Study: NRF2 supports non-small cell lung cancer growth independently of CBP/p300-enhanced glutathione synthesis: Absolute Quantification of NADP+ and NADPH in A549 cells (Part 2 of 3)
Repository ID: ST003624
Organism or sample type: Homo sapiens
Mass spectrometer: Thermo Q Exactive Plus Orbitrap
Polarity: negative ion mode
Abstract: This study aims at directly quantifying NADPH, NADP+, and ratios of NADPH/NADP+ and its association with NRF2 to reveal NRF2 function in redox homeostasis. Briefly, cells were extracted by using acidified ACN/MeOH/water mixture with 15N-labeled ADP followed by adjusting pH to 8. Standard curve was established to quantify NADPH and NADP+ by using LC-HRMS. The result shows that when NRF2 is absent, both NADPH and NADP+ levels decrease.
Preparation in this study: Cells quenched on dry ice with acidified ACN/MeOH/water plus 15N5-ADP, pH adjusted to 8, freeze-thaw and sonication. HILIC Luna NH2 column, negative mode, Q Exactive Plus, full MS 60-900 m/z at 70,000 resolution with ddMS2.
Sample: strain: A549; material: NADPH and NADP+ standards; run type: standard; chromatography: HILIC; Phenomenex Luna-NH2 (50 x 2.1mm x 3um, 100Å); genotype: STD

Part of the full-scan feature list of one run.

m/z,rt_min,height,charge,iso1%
135.971,3.05,3.3e5,-,-
71.014,3.05,2.3e5,-,-
574.994,3.05,3.8e4,-,-
469.029,3.05,5.5e4,-,-
216.979,3.05,2.9e4,-,-
141.012,3.06,2.9e5,-,-
131.035,3.06,2.8e5,-,-
193.054,3.06,9.5e4,-,-
157.065,3.06,2.9e4,-,-
427.019,3.07,5.4e4,-,-
133.015,3.08,7.3e5,-,-
131.035,3.08,3.9e5,-,-
94.981,3.09,1.1e6,-,-
76.970,3.09,3.4e5,-,-
175.043,3.09,1.1e6,-,-
129.020,3.09,7.4e5,-,-
185.118,3.09,2.7e4,-,-
216.973,3.09,2.6e4,-,-
410.988,3.10,6.8e4,-,-
73.030,3.10,6.2e5,-,-
245.103,3.11,2.9e4,-,-
172.098,3.11,3.1e4,-,-
243.124,3.11,2.9e4,-,-
117.020,3.12,1.1e6,-,-
191.056,3.12,9.7e4,-,-
205.072,3.12,5.7e4,-,-
219.087,3.12,3.1e4,-,-
85.030,3.12,4.0e5,-,-
161.046,3.12,2.7e5,1,11
650.981,3.12,5.8e4,-,-
201.077,3.12,5.7e4,-,-
217.072,3.12,4.8e4,-,-
129.020,3.13,1.2e6,-,-
177.040,3.13,1.4e5,-,-
187.061,3.13,9.0e4,-,-
189.077,3.13,6.4e4,-,-
203.056,3.13,5.4e4,-,-
486.316,3.13,2.6e4,-,-
145.051,3.14,4.0e5,-,-
76.970,3.14,3.5e5,-,-
203.093,3.14,4.6e4,-,-
65.015,3.14,2.8e5,-,-
101.061,3.14,3.6e4,-,-
229.108,3.14,3.3e4,-,-
71.014,3.15,6.5e5,-,-
96.960,3.15,6.4e5,-,-
87.045,3.15,9.7e4,-,-
227.093,3.15,5.8e4,-,-
215.093,3.15,4.0e4,-,-
117.020,3.15,1.5e6,-,-
131.035,3.15,6.8e5,-,-
167.002,3.15,1.7e5,-,-
189.041,3.15,3.8e4,-,-
347.003,3.15,3.1e4,-,-
146.054,3.15,2.9e4,-,-
176.065,3.15,2.6e4,-,-
159.066,3.16,2.2e5,-,-
173.046,3.16,1.3e5,-,-
141.028,3.16,3.9e4,-,-
231.087,3.16,3.0e4,-,-
229.072,3.16,2.7e4,-,-
155.035,3.16,6.0e4,-,-
185.046,3.17,6.5e4,-,-
225.077,3.17,2.9e4,-,-
73.030,3.17,7.9e5,1,4
132.982,3.17,4.6e5,-,-
115.077,3.17,1.4e5,-,-
132.039,3.17,4.8e4,-,-
216.982,3.17,3.7e4,-,-
217.027,3.17,3.2e4,-,-
156.057,3.18,1.0e6,-,-
147.030,3.18,6.5e5,1,7
175.061,3.18,3.1e5,-,-
173.082,3.18,1.2e5,-,-
163.025,3.18,8.4e4,-,-
99.009,3.18,7.1e4,-,-
113.061,3.18,5.1e4,-,-
215.056,3.18,2.9e4,-,-
139.040,3.18,2.8e4,-,-
187.098,3.19,1.8e5,-,-
155.035,3.19,8.5e4,-,-
199.061,3.19,5.0e4,-,-
213.077,3.19,4.0e4,-,-
187.025,3.19,3.7e4,-,-
217.108,3.19,3.5e4,-,-
127.077,3.19,3.1e4,-,-
227.056,3.19,3.0e4,-,-
239.092,3.19,2.9e4,-,-
118.023,3.19,8.3e4,-,-
111.045,3.19,3.4e4,-,-
76.970,3.20,3.4e5,-,-
141.012,3.20,3.3e5,-,-
145.014,3.20,1.2e5,-,-
201.113,3.20,6.2e4,-,-
101.025,3.20,5.0e4,-,-
113.025,3.20,3.2e4,-,-
99.045,3.20,9.1e4,-,-
172.950,3.20,8.2e4,-,-
60.020,3.20,4.6e4,-,-
241.072,3.20,3.0e4,-,-
223.061,3.20,2.8e4,-,-
197.082,3.20,2.7e4,-,-
94.981,3.21,1.1e6,-,-
71.014,3.21,9.3e5,1,5
215.129,3.21,5.1e4,-,-
125.097,3.21,2.7e4,-,-
85.030,3.21,9.6e5,1,5
143.035,3.21,1.7e5,-,-
68.996,3.21,1.5e5,-,-
178.963,3.21,8.6e4,-,-
157.014,3.21,7.2e4,-,-
309.171,3.22,9.5e4,-,-
172.966,3.22,8.8e4,-,-
169.051,3.22,6.9e4,-,-
200.946,3.22,6.3e4,-,-
159.030,3.22,6.1e4,-,-
118.942,3.22,5.9e4,-,-
185.082,3.22,4.6e4,-,-
183.066,3.22,3.7e4,-,-
201.041,3.22,3.6e4,-,-
440.937,3.22,3.2e4,-,-
213.041,3.22,3.0e4,-,-
127.006,3.22,2.8e4,-,-
157.051,3.22,1.4e5,1,11
103.004,3.22,9.0e4,-,-
254.950,3.22,7.7e4,-,-
152.918,3.22,4.8e4,-,-
282.948,3.22,3.7e4,-,-
358.935,3.22,3.5e4,-,-
211.061,3.22,3.2e4,-,-
109.030,3.22,2.7e4,-,-
173.962,3.23,4.3e4,-,-
197.046,3.23,4.1e4,-,-
199.098,3.23,3.6e4,-,-
183.030,3.24,3.8e4,-,-
229.145,3.24,3.5e4,-,-
155.035,3.24,6.4e4,-,-
235.061,3.24,2.9e4,-,-
60.993,3.24,2.9e4,-,-
141.035,3.24,2.8e4,-,-
194.928,3.25,7.8e4,-,-
171.030,3.25,7.0e4,-,-
255.088,3.25,4.1e4,-,-
199.025,3.25,2.6e4,-,-
85.030,3.25,9.6e5,-,-
117.020,3.25,4.1e5,-,-
172.950,3.25,9.3e4,-,-
221.046,3.25,5.4e4,-,-
98.956,3.26,1.1e5,-,-
359.171,3.27,3.1e4,-,-
221.009,3.27,4.8e4,-,-
94.981,3.28,1.1e6,-,-
141.012,3.28,3.2e5,-,-
79.958,3.28,6.9e4,-,-
172.096,3.28,5.7e4,-,-
243.160,3.28,3.5e4,-,-
71.014,3.29,8.1e5,-,-
73.030,3.29,5.1e5,-,-
76.970,3.29,3.4e5,-,-
285.047,3.29,3.7e4,-,-
138.020,3.29,2.7e4,-,-
173.962,3.30,3.0e4,-,-
85.030,3.32,5.2e5,-,-
188.952,3.32,2.8e4,-,-
141.013,3.32,3.1e5,-,-
357.062,3.32,3.3e4,-,-
89.025,3.33,1.9e5,-,-
171.067,3.33,1.5e5,1,12
193.014,3.33,8.0e4,-,-
263.056,3.33,3.0e4,-,-
182.010,3.33,2.6e4,-,-
175.043,3.34,1.1e6,-,-
172.966,3.34,8.3e4,-,-
207.030,3.34,1.3e5,-,-
151.040,3.34,2.6e4,-,-
76.970,3.35,3.7e5,-,-
686.100,3.35,1.1e5,1,24
172.951,3.35,8.8e4,-,-
172.081,3.35,6.4e4,-,-
193.050,3.35,5.2e4,-,-
235.025,3.35,3.7e4,-,-
149.061,3.35,3.6e4,-,-
163.040,3.35,3.0e4,-,-
73.030,3.35,4.9e5,-,-
141.012,3.35,3.4e5,-,-
173.962,3.35,4.1e4,-,-
249.040,3.35,2.9e4,-,-
166.015,3.35,2.7e4,-,-
76.970,3.36,2.7e5,-,-
762.086,3.36,2.8e4,-,-
664.119,3.36,6.1e5,1,26
135.046,3.37,8.9e4,-,-
237.040,3.37,3.2e4,-,-
231.019,3.37,2.6e4,-,-
60.020,3.37,3.8e4,-,-
94.981,3.38,1.1e6,-,-
232.937,3.38,3.1e4,-,-
217.035,3.39,2.9e4,-,-
141.012,3.40,3.4e5,-,-
172.951,3.40,8.5e4,-,-
94.981,3.42,1.1e6,-,-
156.057,3.42,7.3e5,-,-
172.096,3.43,4.5e4,-,-
238.870,3.44,8.9e4,-,-
172.966,3.44,7.5e4,-,-
351.041,3.44,6.1e4,-,-
239.872,3.44,4.9e4,-,-
141.035,3.45,3.7e4,-,-
234.872,3.45,7.6e4,-,-
141.030,3.45,4.4e4,-,-
180.039,3.45,3.2e4,-,-
160.893,3.45,3.1e4,-,-
240.871,3.46,1.4e5,-,-
237.871,3.46,8.6e4,-,-
96.978,3.46,2.7e4,-,-
200.987,3.47,2.3e5,-,-
236.870,3.47,6.3e4,-,-
242.873,3.47,5.5e4,-,-
155.952,3.47,3.1e4,-,-
74.025,3.47,2.7e4,-,-
73.030,3.49,5.0e5,-,-
76.970,3.49,3.4e5,-,-
162.894,3.49,4.0e4,-,-
121.030,3.49,6.2e5,1,9
172.967,3.49,6.9e4,-,-
94.981,3.50,1.1e6,-,-
132.982,3.51,4.7e5,-,-
96.970,3.51,4.4e5,-,-
172.966,3.51,7.8e4,-,-
172.096,3.51,3.8e4,-,-
78.959,3.52,5.5e5,-,-
179.035,3.52,2.5e5,-,-
173.961,3.52,3.7e4,-,-
175.043,3.53,9.4e5,-,-
116.929,3.53,7.1e5,-,-
156.944,3.54,1.3e6,-,-
96.970,3.54,5.5e5,-,-
178.973,3.54,9.2e4,-,-
216.982,3.54,4.6e4,-,-
276.941,3.54,4.4e4,-,-
217.028,3.54,3.9e4,-,-
232.967,3.54,3.1e4,-,-
78.959,3.54,6.2e5,-,-
132.982,3.54,4.3e5,-,-
172.966,3.54,7.3e4,-,-
209.045,3.54,4.5e4,-,-
94.981,3.55,1.1e6,-,-
202.978,3.55,2.6e4,-,-
211.025,3.56,2.7e4,-,-
76.970,3.57,3.1e5,-,-
126.997,3.57,2.7e4,-,-
99.926,3.58,4.9e5,-,-
172.096,3.58,3.6e4,-,-
61.988,3.59,1.4e6,-,-
176.895,3.60,4.1e5,-,-
96.970,3.60,3.0e5,-,-
84.951,3.60,2.6e4,-,-
94.981,3.61,1.1e6,-,-
61.021,3.61,7.7e4,-,-
327.063,3.61,4.0e4,-,-
217.028,3.61,2.8e4,-,-
172.081,3.61,3.5e4,-,-
540.002,3.61,2.8e4,-,-
175.043,3.62,8.9e5,-,-
117.929,3.62,4.9e5,-,-
76.970,3.62,3.2e5,-,-
60.020,3.62,4.4e4,-,-
114.934,3.62,2.8e5,-,-
376.998,3.63,3.1e4,-,-
141.006,3.64,4.6e4,-,-
100.926,3.64,2.5e5,-,-
216.983,3.64,5.0e4,-,-
172.096,3.64,3.5e4,-,-
76.970,3.65,3.4e5,-,-
140.999,3.65,3.2e4,-,-
197.910,3.65,3.1e4,-,-
159.939,3.65,2.8e4,-,-
97.932,3.66,1.2e5,-,-
132.982,3.66,4.6e5,-,-
107.051,3.66,4.6e4,-,-
160.893,3.66,3.4e4,-,-
94.981,3.67,1.1e6,-,-
196.904,3.67,5.9e5,-,-
114.934,3.67,4.0e5,-,-
118.927,3.67,2.5e5,-,-
177.895,3.67,2.3e5,-,-
117.929,3.67,9.2e5,-,-
192.912,3.67,7.0e5,-,-
274.881,3.67,3.2e5,-,-
270.889,3.67,1.7e5,-,-
428.838,3.67,8.3e4,-,-
348.866,3.67,3.8e4,-,-
350.861,3.68,5.0e5,1,27
100.926,3.68,2.8e5,1,9
290.894,3.68,8.2e4,-,-
134.895,3.68,5.7e4,-,-
275.880,3.68,5.2e4,-,-
332.850,3.68,3.7e4,-,-
101.924,3.68,7.1e4,-,-
178.893,3.68,5.4e4,-,-
154.958,3.68,3.6e4,-,-
172.080,3.68,3.1e4,-,-
94.981,3.69,1.1e6,-,-
174.901,3.69,8.0e4,-,-
178.903,3.69,6.9e4,-,-
310.990,3.69,3.4e4,-,-
117.929,3.70,8.9e5,1,8
76.970,3.70,3.3e5,-,-
273.883,3.70,7.3e5,1,7
177.903,3.70,4.5e5,-,-
158.939,3.70,1.7e5,-,-
159.893,3.70,1.6e5,-,-
68.996,3.70,1.3e5,-,-
194.898,3.70,1.0e5,-,-
368.871,3.70,6.2e4,-,-
132.982,3.71,4.9e5,-,-
193.911,3.71,4.5e4,-,-
173.962,3.71,3.7e4,-,-
194.918,3.71,3.2e4,-,-
176.892,3.71,3.1e4,-,-
175.909,3.71,2.9e4,-,-
93.035,3.71,1.4e5,-,-
172.081,3.71,2.7e4,-,-
216.973,3.72,2.8e4,-,-
276.942,3.72,2.8e4,-,-
156.944,3.72,1.3e6,-,-
172.965,3.72,7.8e4,-,-
172.097,3.72,3.2e4,-,-
524.983,3.72,3.2e4,-,-
232.937,3.72,2.8e4,-,-
181.014,3.73,4.0e5,1,12
216.979,3.73,2.6e4,-,-
76.970,3.74,3.2e5,-,-
141.030,3.74,3.9e4,-,-
217.028,3.74,3.0e4,-,-
175.043,3.75,8.8e5,-,-
172.951,3.75,1.0e5,-,-
172.948,3.76,3.6e4,-,-
76.970,3.76,3.0e5,-,-
195.030,3.76,1.4e5,-,-
172.952,3.76,8.7e4,-,-
126.997,3.77,2.6e4,-,-
172.969,3.78,3.2e4,-,-
156.944,3.80,1.2e6,-,-
94.981,3.80,1.1e6,-,-
116.929,3.80,9.7e5,-,-
60.020,3.80,3.9e4,-,-
143.021,3.81,3.1e5,-,-
141.012,3.81,3.3e5,-,-
173.963,3.82,3.1e4,-,-
172.081,3.83,2.9e4,-,-
94.981,3.85,1.2e6,-,-
76.970,3.85,3.2e5,-,-
141.012,3.85,3.1e5,-,-
99.007,3.85,2.3e5,-,-
172.950,3.85,9.5e4,-,-
296.941,3.85,3.6e4,-,-
132.982,3.85,4.4e5,-,-
294.888,3.85,1.3e5,-,-
418.901,3.85,2.9e4,-,-
126.997,3.85,2.6e4,-,-
173.962,3.86,3.5e4,-,-
172.968,3.87,3.3e4,-,-
61.988,3.88,1.2e6,-,-
99.926,3.88,1.8e5,-,-
76.970,3.89,3.5e5,-,-
259.921,3.89,3.9e4,-,-
173.962,3.91,4.2e4,-,-
299.013,3.91,3.0e4,-,-
141.000,3.91,2.7e4,-,-
156.944,3.91,1.3e6,-,-
172.966,3.91,8.5e4,-,-
311.956,3.91,3.1e4,-,-
175.043,3.92,9.3e5,-,-
137.025,3.92,3.5e4,-,-
562.960,3.92,2.7e4,-,-
191.020,3.94,1.5e5,-,-
216.980,3.94,2.8e4,-,-
141.028,3.94,4.6e4,-,-
76.970,3.95,3.2e5,-,-
99.007,3.95,1.8e5,-,-
203.056,3.95,5.9e4,-,-
172.966,3.96,8.6e4,-,-
94.981,3.96,1.1e6,-,-
232.937,3.96,3.1e4,-,-
141.013,3.98,2.9e5,-,-
189.041,3.98,1.9e5,1,10
296.941,3.98,3.1e4,-,-
215.056,3.98,2.6e4,-,-
232.913,3.99,3.4e4,-,-
202.029,3.99,2.7e4,-,-
236.918,3.99,2.6e4,-,-
94.981,3.99,1.1e6,-,-
175.043,3.99,9.2e5,-,-
292.892,3.99,9.2e5,-,-
76.970,3.99,3.2e5,-,-
172.965,3.99,7.7e4,-,-
314.928,3.99,6.0e4,-,-
142.020,4.01,1.5e6,-,-
141.013,4.01,2.5e5,-,-
